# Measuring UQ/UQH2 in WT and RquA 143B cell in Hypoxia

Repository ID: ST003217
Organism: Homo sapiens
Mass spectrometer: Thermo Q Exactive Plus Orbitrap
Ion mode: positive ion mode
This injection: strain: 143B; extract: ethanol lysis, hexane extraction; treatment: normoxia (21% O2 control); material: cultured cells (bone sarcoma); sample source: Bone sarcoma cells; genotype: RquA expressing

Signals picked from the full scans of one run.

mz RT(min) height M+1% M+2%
731.592 9.78 8.5e4 - -
651.394 9.78 4.0e4 106 -
604.328 9.78 5.4e4 64 -
790.033 9.78 4.9e4 - -
852.690 9.79 8.5e4 40 -
803.491 9.79 5.5e4 - -
751.042 9.79 3.0e4 - -
783.035 9.79 3.7e4 - -
715.524 9.79 3.1e4 - -
775.041 9.79 7.2e4 - -
773.053 9.79 5.4e4 - -
631.559 9.79 3.3e4 - -
828.666 9.80 6.0e4 - -
774.043 9.80 5.8e4 - -
876.510 9.80 4.2e4 - -
847.476 9.80 3.2e4 - -
873.496 9.80 4.6e4 - -
846.630 9.80 4.2e4 - -
766.251 9.80 3.7e4 - -
860.514 9.80 3.6e4 - -
859.426 9.80 3.5e4 - -
731.039 9.80 4.2e4 - -
845.490 9.80 4.0e4 - -
703.249 9.80 3.3e4 - -
887.567 9.81 7.3e4 - -
939.467 9.81 6.9e4 64 -
903.568 9.81 4.7e4 - -
907.535 9.81 3.9e4 - -
882.501 9.81 3.7e4 - -
866.483 9.81 3.3e4 - -
805.625 9.81 7.4e4 - -
825.657 9.81 1.2e5 - -
630.632 9.81 5.3e4 - -
852.468 9.82 4.2e4 - -
766.319 9.82 3.6e4 - -
631.568 9.82 3.6e4 - -
855.483 9.82 3.1e4 - -
659.377 9.82 9.2e4 - -
677.494 9.82 3.6e4 - -
628.534 9.82 6.2e4 - -
